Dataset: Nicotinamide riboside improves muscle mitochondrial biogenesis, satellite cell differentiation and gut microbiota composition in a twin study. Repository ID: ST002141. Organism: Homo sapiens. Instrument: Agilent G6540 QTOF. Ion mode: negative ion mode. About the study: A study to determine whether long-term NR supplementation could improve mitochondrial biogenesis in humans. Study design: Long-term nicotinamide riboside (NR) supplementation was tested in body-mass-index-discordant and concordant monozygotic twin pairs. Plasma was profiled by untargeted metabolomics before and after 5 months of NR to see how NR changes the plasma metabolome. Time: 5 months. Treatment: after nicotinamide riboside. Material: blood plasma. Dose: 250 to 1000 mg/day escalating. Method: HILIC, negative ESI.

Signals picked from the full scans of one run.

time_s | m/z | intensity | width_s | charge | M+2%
167 | 590.998 | 9.1e2 | 11 | - | -
167 | 508.998 | 8.6e2 | 7 | - | -
167 | 366.998 | 8.3e2 | 2 | - | -
167 | 296.999 | 1.1e3 | 9 | - | -
167 | 520.990 | 9.7e2 | 15 | - | -
167 | 624.998 | 8.9e2 | 18 | - | -
167 | 602.995 | 8.2e2 | 4 | - | -
168 | 438.995 | 1.1e3 | 28 | - | -
168 | 548.999 | 1.0e3 | 20 | - | -
168 | 514.998 | 9.0e2 | 13 | - | -
168 | 577.001 | 8.9e2 | 30 | - | -
168 | 304.991 | 8.6e2 | 9 | - | -
168 | 757.000 | 8.3e2 | 36 | - | -
169 | 394.995 | 1.0e3 | 6 | - | -
169 | 701.001 | 9.5e2 | 4 | - | -
169 | 512.998 | 9.3e2 | 7 | - | -
169 | 415.000 | 9.0e2 | 6 | - | -
169 | 540.995 | 1.1e3 | 10 | - | -
169 | 314.994 | 1.1e3 | 9 | - | -
169 | 498.998 | 9.6e2 | 20 | - | -
169 | 630.994 | 8.8e2 | 8 | - | -
169 | 456.989 | 8.7e2 | 7 | - | -
169 | 640.995 | 8.3e2 | 4 | - | -
170 | 340.997 | 1.1e3 | 7 | - | -
170 | 386.991 | 1.0e3 | 10 | - | -
170 | 516.995 | 9.9e2 | 9 | - | -
170 | 384.992 | 9.6e2 | 23 | - | -
171 | 434.999 | 1.1e3 | 4 | - | -
171 | 510.995 | 1.0e3 | 28 | - | -
171 | 482.994 | 1.2e3 | 12 | - | -
171 | 418.995 | 1.1e3 | 30 | - | -
171 | 476.990 | 1.0e3 | 19 | - | -
171 | 508.988 | 1.0e3 | 12 | - | -
171 | 494.995 | 9.9e2 | 17 | - | -
171 | 316.987 | 9.3e2 | 13 | - | -
171 | 485.000 | 9.1e2 | 7 | - | -
171 | 668.999 | 9.0e2 | 26 | - | -
171 | 697.000 | 8.9e2 | 23 | - | -
171 | 579.000 | 8.9e2 | 7 | - | -
172 | 536.996 | 1.1e3 | 29 | - | -
172 | 372.994 | 1.0e3 | 10 | - | -
172 | 506.992 | 9.7e2 | 8 | - | -
172 | 354.990 | 9.6e2 | 12 | - | -
172 | 749.008 | 8.6e2 | 9 | - | -
172 | 592.997 | 8.2e2 | 17 | - | -
172 | 346.995 | 8.2e2 | 12 | - | -
172 | 672.999 | 8.9e2 | 12 | - | -
172 | 632.997 | 8.9e2 | 32 | - | -
172 | 638.996 | 8.5e2 | 22 | - | -
173 | 308.996 | 9.8e2 | 12 | - | -
173 | 554.996 | 9.5e2 | 32 | - | -
173 | 412.996 | 9.3e2 | 18 | - | -
174 | 492.996 | 1.0e3 | 62 | - | -
174 | 789.002 | 1.0e3 | 10 | - | -
174 | 462.992 | 8.9e2 | 9 | - | -
174 | 723.002 | 8.7e2 | 10 | - | -
174 | 471.000 | 8.7e2 | 8 | - | -
174 | 655.005 | 8.7e2 | 10 | - | -
174 | 362.994 | 8.4e2 | 7 | - | -
174 | 344.985 | 1.2e3 | 5 | - | -
174 | 356.997 | 1.1e3 | 6 | - | -
174 | 320.995 | 9.5e2 | 16 | - | -
174 | 364.995 | 8.9e2 | 6 | - | -
174 | 661.001 | 8.7e2 | 24 | - | -
174 | 590.997 | 8.4e2 | 7 | - | -
175 | 394.989 | 1.1e3 | 17 | - | -
175 | 392.988 | 1.0e3 | 21 | - | -
175 | 430.993 | 1.0e3 | 17 | - | -
175 | 538.996 | 9.7e2 | 20 | - | -
175 | 550.996 | 9.2e2 | 22 | - | -
175 | 781.007 | 9.0e2 | 17 | - | -
175 | 626.998 | 9.0e2 | 18 | - | -
175 | 500.997 | 1.3e3 | 18 | - | -
175 | 314.991 | 1.1e3 | 31 | - | -
175 | 508.996 | 1.1e3 | 18 | - | -
175 | 584.998 | 9.8e2 | 27 | - | -
175 | 690.998 | 9.5e2 | 45 | - | -
175 | 701.011 | 8.9e2 | 4 | - | -
175 | 442.995 | 8.8e2 | 21 | - | -
176 | 332.995 | 1.2e3 | 16 | - | -
176 | 518.997 | 1.1e3 | 32 | - | -
176 | 460.990 | 1.1e3 | 7 | - | -
176 | 526.997 | 8.8e2 | 18 | - | -
176 | 785.004 | 8.5e2 | 24 | - | -
177 | 462.998 | 9.5e2 | 12 | - | -
177 | 452.993 | 9.2e2 | 9 | - | -
177 | 600.997 | 9.2e2 | 15 | - | -
177 | 530.995 | 9.1e2 | 21 | - | -
177 | 478.995 | 8.3e2 | 9 | - | -
177 | 699.000 | 8.2e2 | 20 | - | -
177 | 298.994 | 1.1e3 | 6 | - | -
177 | 505.003 | 1.1e3 | 7 | - | -
177 | 400.992 | 1.1e3 | 27 | - | -
177 | 712.996 | 9.6e2 | 3 | - | -
177 | 362.989 | 8.8e2 | 12 | - | -
177 | 456.996 | 8.4e2 | 7 | - | -
177 | 758.993 | 8.2e2 | 6 | - | -
178 | 432.989 | 1.2e3 | 6 | - | -
178 | 588.993 | 9.6e2 | 9 | - | -
178 | 789.007 | 8.8e2 | 5 | - | -
178 | 743.001 | 8.2e2 | 31 | - | -
178 | 244.990 | 1.3e3 | 13 | - | -
178 | 308.998 | 1.2e3 | 12 | - | -
178 | 418.992 | 1.2e3 | 12 | - | -
178 | 450.995 | 1.2e3 | 21 | - | -
178 | 622.993 | 9.8e2 | 18 | - | -
178 | 736.999 | 9.6e2 | 18 | - | -
178 | 628.996 | 9.3e2 | 6 | - | -
178 | 436.996 | 8.8e2 | 21 | - | -
178 | 761.000 | 8.6e2 | 12 | - | -
178 | 224.998 | 8.2e2 | 7 | - | -
179 | 324.993 | 1.2e3 | 19 | - | -
179 | 637.000 | 1.0e3 | 28 | - | -
179 | 506.998 | 9.0e2 | 6 | - | -
179 | 601.007 | 8.7e2 | 7 | - | -
179 | 430.991 | 8.7e2 | 12 | - | -
179 | 831.002 | 8.3e2 | 14 | - | -
180 | 532.999 | 1.0e3 | 15 | - | -
180 | 410.991 | 1.0e3 | 14 | - | -
180 | 448.995 | 9.9e2 | 17 | - | -
180 | 476.997 | 9.0e2 | 6 | - | -
180 | 682.999 | 8.8e2 | 15 | - | -
180 | 440.996 | 1.2e3 | 25 | - | -
180 | 597.003 | 1.1e3 | 8 | - | -
180 | 399.002 | 1.1e3 | 10 | - | -
180 | 356.991 | 1.0e3 | 10 | - | -
180 | 368.991 | 1.0e3 | 17 | - | -
180 | 322.992 | 9.1e2 | 26 | - | -
180 | 346.996 | 8.5e2 | 15 | - | -
180 | 444.988 | 8.5e2 | 23 | - | -
180 | 692.998 | 8.2e2 | 13 | - | -
181 | 338.993 | 1.3e3 | 32 | - | -
181 | 468.991 | 1.1e3 | 15 | - | -
181 | 691.005 | 9.3e2 | 6 | - | -
181 | 923.002 | 8.5e2 | 11 | - | -
181 | 877.004 | 8.3e2 | 8 | - | -
181 | 685.001 | 8.2e2 | 13 | - | -
182 | 484.997 | 9.6e2 | 12 | - | -
182 | 498.993 | 8.3e2 | 13 | - | -
182 | 332.998 | 8.9e2 | 12 | - | -
182 | 631.002 | 8.8e2 | 8 | - | -
182 | 645.002 | 8.5e2 | 14 | - | -
182 | 706.996 | 8.5e2 | 5 | - | -
183 | 687.006 | 1.2e3 | 7 | - | -
183 | 344.987 | 1.2e3 | 15 | - | -
183 | 650.999 | 1.1e3 | 14 | - | -
183 | 424.993 | 1.0e3 | 9 | - | -
183 | 634.998 | 9.2e2 | 31 | - | -
183 | 506.991 | 8.2e2 | 13 | - | -
183 | 523.000 | 1.1e3 | 10 | - | -
183 | 539.000 | 9.9e2 | 3 | - | -
183 | 228.991 | 9.4e2 | 10 | - | -
183 | 735.003 | 9.3e2 | 15 | - | -
183 | 558.993 | 9.2e2 | 15 | - | -
183 | 580.997 | 9.2e2 | 17 | - | -
183 | 739.000 | 9.1e2 | 17 | - | -
183 | 701.001 | 8.9e2 | 15 | - | -
184 | 416.997 | 1.1e3 | 12 | - | -
184 | 382.995 | 1.0e3 | 16 | - | -
184 | 568.997 | 9.4e2 | 17 | - | -
184 | 648.997 | 8.9e2 | 28 | - | -
184 | 514.995 | 8.2e2 | 13 | - | -
185 | 262.994 | 1.1e3 | 8 | - | -
185 | 594.998 | 1.1e3 | 32 | - | -
185 | 482.998 | 1.1e3 | 13 | - | -
185 | 679.005 | 9.2e2 | 60 | - | -
185 | 458.992 | 9.0e2 | 14 | - | -
185 | 524.997 | 8.2e2 | 17 | - | -
185 | 386.994 | 1.0e3 | 17 | - | -
185 | 470.996 | 1.0e3 | 14 | - | -
185 | 548.995 | 1.0e3 | 8 | - | -
185 | 734.996 | 1.0e3 | 6 | - | -
185 | 502.997 | 1.0e3 | 43 | - | -
185 | 434.994 | 9.0e2 | 18 | - | -
185 | 530.997 | 8.8e2 | 9 | - | -
185 | 731.004 | 8.6e2 | 19 | - | -
185 | 579.001 | 8.6e2 | 22 | - | -
185 | 819.007 | 8.3e2 | 15 | - | -
186 | 592.998 | 1.0e3 | 9 | - | -
186 | 609.000 | 1.0e3 | 28 | - | -
186 | 226.991 | 8.9e2 | 4 | - | -
186 | 547.000 | 8.9e2 | 9 | - | -
186 | 428.999 | 8.9e2 | 7 | - | -
186 | 316.992 | 8.8e2 | 7 | - | -
186 | 292.988 | 8.6e2 | 7 | - | -
186 | 340.995 | 8.6e2 | 6 | - | -
186 | 286.985 | 8.4e2 | 5 | - | -
186 | 456.992 | 8.3e2 | 11 | - | -
186 | 813.006 | 8.3e2 | 9 | - | -
186 | 318.986 | 1.2e3 | 7 | - | -
186 | 534.997 | 1.1e3 | 27 | - | -
186 | 423.003 | 1.1e3 | 7 | - | -
186 | 302.992 | 1.1e3 | 6 | - | -
186 | 680.999 | 1.0e3 | 59 | - | -
186 | 566.996 | 1.0e3 | 27 | - | -
186 | 256.987 | 9.4e2 | 14 | - | -
186 | 703.003 | 9.3e2 | 6 | - | -
186 | 392.993 | 8.6e2 | 3 | - | -
186 | 662.993 | 8.4e2 | 6 | - | -
186 | 561.000 | 8.3e2 | 10 | - | -
186 | 511.001 | 8.3e2 | 9 | - | -
187 | 488.993 | 1.0e3 | 21 | - | -
187 | 464.995 | 9.8e2 | 18 | - | -
187 | 619.000 | 9.8e2 | 20 | - | -
187 | 370.997 | 9.6e2 | 13 | - | -
187 | 537.000 | 9.5e2 | 8 | - | -
187 | 446.996 | 9.4e2 | 10 | - | -
187 | 634.993 | 9.2e2 | 6 | - | -
187 | 719.003 | 8.8e2 | 23 | - | -
187 | 336.991 | 8.5e2 | 8 | - | -
188 | 250.994 | 1.2e3 | 13 | - | -
188 | 542.994 | 9.6e2 | 28 | - | -
188 | 378.999 | 9.5e2 | 9 | - | -
188 | 224.996 | 9.0e2 | 6 | - | -
188 | 452.996 | 8.3e2 | 8 | - | -
188 | 556.998 | 1.0e3 | 25 | - | -
189 | 469.001 | 1.0e3 | 7 | - | -
189 | 296.997 | 1.0e3 | 16 | - | -
191 | 634.726 | 1.3e3 | 5 | - | -
191 | 1222.459 | 1.2e3 | 4 | 1 | 52
191 | 1096.512 | 8.5e2 | 3 | - | -
191 | 1220.459 | 8.4e2 | 4 | 1 | -
191 | 1136.495 | 1.0e3 | 4 | 1 | -
191 | 1390.378 | 8.8e2 | 5 | 1 | 63
191 | 1304.418 | 8.7e2 | 4 | 1 | -
191 | 1011.557 | 8.2e2 | 3 | 1 | -
193 | 382.841 | 1.1e3 | 5 | - | -
193 | 466.803 | 1.1e3 | 5 | - | -
195 | 120.928 | 9.2e2 | 2 | - | -
196 | 309.000 | 1.2e3 | 6 | - | -
196 | 162.982 | 1.0e3 | 4 | - | -
196 | 532.996 | 9.9e2 | 6 | - | -
196 | 389.002 | 8.6e2 | 2 | - | -
196 | 300.995 | 8.6e2 | 6 | - | -
196 | 134.865 | 1.3e3 | 3 | - | -
196 | 1008.077 | 1.2e3 | 3 | - | -
196 | 374.990 | 1.1e3 | 7 | - | -
196 | 326.992 | 8.3e2 | 2 | - | -
197 | 482.559 | 1.2e3 | 13 | - | -
197 | 556.491 | 1.1e3 | 12 | 2 | -
197 | 517.001 | 1.1e3 | 7 | - | -
197 | 448.999 | 9.7e2 | 6 | - | -
197 | 565.006 | 9.4e2 | 6 | - | -
197 | 331.002 | 8.9e2 | 5 | - | -
197 | 957.974 | 8.4e2 | 12 | - | -
197 | 704.356 | 8.3e2 | 4 | - | -
197 | 383.000 | 8.9e2 | 4 | - | -
200 | 468.992 | 9.9e2 | 7 | - | -
200 | 342.989 | 8.5e2 | 4 | - | -
201 | 408.992 | 1.1e3 | 9 | - | -
202 | 258.765 | 1.1e3 | 15 | - | -
202 | 505.007 | 1.1e3 | 4 | - | -
202 | 630.425 | 9.6e2 | 12 | - | -
202 | 260.761 | 9.1e2 | 16 | - | -
202 | 500.996 | 1.3e3 | 32 | - | -
202 | 436.996 | 1.2e3 | 9 | - | -
202 | 316.994 | 1.0e3 | 6 | - | -
202 | 620.998 | 9.6e2 | 28 | - | -
202 | 162.839 | 9.3e2 | 16 | - | -
202 | 737.001 | 9.2e2 | 15 | - | -
202 | 811.012 | 8.8e2 | 10 | - | -
202 | 533.004 | 8.8e2 | 5 | - | -
202 | 388.998 | 8.4e2 | 6 | - | -
203 | 284.998 | 1.3e3 | 14 | - | -
203 | 470.995 | 1.3e3 | 40 | - | -
203 | 522.998 | 1.2e3 | 17 | - | -
203 | 480.997 | 1.2e3 | 30 | - | -
203 | 537.007 | 1.1e3 | 6 | - | -
203 | 562.997 | 1.1e3 | 7 | - | -
203 | 559.004 | 1.0e3 | 4 | - | -
203 | 499.000 | 1.0e3 | 38 | - | -
203 | 331.000 | 1.0e3 | 9 | - | -
203 | 691.001 | 1.0e3 | 12 | - | -
203 | 539.003 | 1.0e3 | 4 | - | -
203 | 708.351 | 1.0e3 | 10 | - | -
203 | 354.992 | 9.7e2 | 6 | - | -
203 | 624.994 | 9.7e2 | 8 | - | -
203 | 659.005 | 9.5e2 | 12 | - | -
203 | 611.002 | 9.4e2 | 7 | - | -
203 | 686.998 | 9.4e2 | 4 | - | -
203 | 602.997 | 9.4e2 | 10 | - | -
203 | 741.004 | 9.2e2 | 38 | - | -
203 | 380.994 | 9.0e2 | 5 | - | -
203 | 706.354 | 9.0e2 | 9 | - | -
203 | 807.006 | 9.0e2 | 7 | - | -
203 | 713.001 | 9.0e2 | 14 | - | -
203 | 841.009 | 8.9e2 | 7 | - | -
203 | 671.003 | 8.7e2 | 5 | - | -
203 | 685.000 | 8.6e2 | 13 | - | -
203 | 330.699 | 8.6e2 | 11 | - | -
203 | 300.996 | 8.6e2 | 5 | - | -
203 | 643.008 | 8.4e2 | 7 | - | -
203 | 228.991 | 8.3e2 | 25 | - | -
203 | 484.559 | 8.2e2 | 10 | - | -
203 | 252.993 | 8.2e2 | 7 | - | -
204 | 406.993 | 1.3e3 | 7 | - | -
204 | 390.999 | 1.2e3 | 10 | - | -
204 | 552.996 | 1.2e3 | 4 | - | -
204 | 528.999 | 1.2e3 | 24 | - | -
204 | 515.002 | 1.2e3 | 6 | - | -
204 | 487.002 | 1.2e3 | 4 | - | -
204 | 516.994 | 1.1e3 | 11 | - | -
204 | 531.000 | 1.1e3 | 20 | - | -
204 | 256.767 | 1.1e3 | 13 | - | -
204 | 518.998 | 1.1e3 | 20 | - | -
204 | 607.000 | 1.1e3 | 17 | - | -
204 | 420.997 | 1.0e3 | 31 | - | -
204 | 367.000 | 1.0e3 | 6 | - | -
204 | 635.006 | 1.0e3 | 6 | - | -
204 | 579.003 | 9.8e2 | 4 | - | -
204 | 542.999 | 9.8e2 | 11 | - | -
204 | 751.007 | 9.7e2 | 37 | - | -
204 | 845.005 | 9.6e2 | 61 | - | -
204 | 679.000 | 9.5e2 | 46 | - | -
204 | 554.494 | 9.4e2 | 14 | - | -
204 | 184.832 | 9.0e2 | 12 | - | -
204 | 628.999 | 9.0e2 | 10 | - | -
204 | 673.006 | 8.7e2 | 5 | - | -
204 | 747.003 | 8.6e2 | 14 | - | -
204 | 817.002 | 8.3e2 | 21 | - | -
204 | 218.990 | 1.3e3 | 8 | - | -
204 | 416.992 | 1.2e3 | 5 | - | -
204 | 496.996 | 1.2e3 | 16 | - | -
204 | 644.995 | 1.1e3 | 10 | - | -
204 | 242.988 | 1.1e3 | 9 | - | -
204 | 558.490 | 1.1e3 | 14 | - | -
204 | 312.994 | 1.1e3 | 5 | - | -
204 | 336.991 | 1.1e3 | 16 | - | -
204 | 651.000 | 1.1e3 | 18 | - | -
204 | 614.997 | 1.1e3 | 24 | - | -
204 | 422.998 | 1.1e3 | 25 | - | -
204 | 632.996 | 1.0e3 | 7 | - | -
204 | 632.423 | 1.0e3 | 8 | - | -
204 | 476.994 | 1.0e3 | 12 | - | -
204 | 566.999 | 1.0e3 | 8 | - | -
204 | 591.002 | 9.9e2 | 9 | - | -
204 | 462.999 | 9.9e2 | 12 | - | -
204 | 661.002 | 9.9e2 | 34 | - | -
204 | 789.010 | 9.8e2 | 9 | - | -
204 | 412.995 | 9.6e2 | 11 | - | -
204 | 722.998 | 9.5e2 | 15 | - | -
204 | 404.996 | 9.5e2 | 6 | - | -
204 | 304.990 | 9.4e2 | 13 | - | -
204 | 414.998 | 9.2e2 | 4 | - | -
204 | 480.563 | 9.1e2 | 12 | - | -
204 | 825.008 | 8.6e2 | 10 | - | -
204 | 799.003 | 8.5e2 | 31 | - | -
204 | 479.000 | 8.5e2 | 10 | - | -
204 | 474.996 | 8.4e2 | 14 | - | -
204 | 727.001 | 8.3e2 | 15 | - | -
204 | 895.000 | 8.3e2 | 36 | - | -
204 | 626.998 | 8.2e2 | 9 | - | -
205 | 448.998 | 1.3e3 | 8 | - | -
205 | 550.996 | 1.2e3 | 31 | - | -
205 | 548.999 | 1.1e3 | 67 | - | -
205 | 506.998 | 1.1e3 | 15 | - | -
205 | 719.003 | 1.0e3 | 13 | - | -
205 | 378.997 | 1.0e3 | 17 | - | -
205 | 697.004 | 9.8e2 | 20 | - | -
205 | 444.994 | 9.8e2 | 10 | - | -
205 | 460.998 | 9.8e2 | 9 | - | -
205 | 581.004 | 9.8e2 | 4 | - | -
205 | 769.000 | 9.6e2 | 18 | - | -
205 | 675.005 | 9.2e2 | 7 | - | -
205 | 699.004 | 8.9e2 | 14 | - | -
205 | 813.004 | 8.7e2 | 56 | - | -
205 | 280.992 | 8.6e2 | 5 | - | -
205 | 711.001 | 8.6e2 | 15 | - | -
205 | 761.005 | 8.5e2 | 21 | - | -
205 | 781.000 | 8.5e2 | 8 | - | -
205 | 370.995 | 1.1e3 | 7 | - | -
205 | 538.996 | 1.1e3 | 23 | - | -
205 | 334.695 | 1.1e3 | 11 | - | -
205 | 384.993 | 1.1e3 | 11 | - | -
205 | 667.001 | 1.1e3 | 21 | - | -
205 | 639.000 | 9.5e2 | 8 | - | -
205 | 298.997 | 9.2e2 | 17 | - | -
205 | 278.991 | 9.0e2 | 17 | - | -
205 | 789.002 | 8.6e2 | 46 | - | -
205 | 663.002 | 8.5e2 | 9 | - | -
205 | 893.008 | 8.3e2 | 24 | - | -
206 | 344.988 | 1.2e3 | 4 | - | -
206 | 394.990 | 1.1e3 | 8 | - | -
206 | 240.993 | 1.0e3 | 7 | - | -
206 | 352.989 | 1.0e3 | 13 | - | -
206 | 640.998 | 1.0e3 | 13 | - | -
206 | 631.000 | 1.0e3 | 22 | - | -
206 | 612.996 | 9.8e2 | 15 | - | -
206 | 637.009 | 9.5e2 | 8 | - | -
206 | 707.003 | 9.1e2 | 40 | - | -
206 | 888.998 | 8.8e2 | 9 | - | -
206 | 575.004 | 8.7e2 | 12 | - | -
206 | 254.989 | 8.3e2 | 26 | - | -
206 | 693.002 | 8.2e2 | 25 | - | -
207 | 649.006 | 1.2e3 | 4 | - | -
207 | 402.995 | 1.1e3 | 16 | - | -
207 | 616.999 | 1.1e3 | 67 | - | -
207 | 565.001 | 1.0e3 | 18 | - | -
207 | 503.001 | 1.0e3 | 9 | - | -
207 | 577.000 | 1.0e3 | 14 | - | -
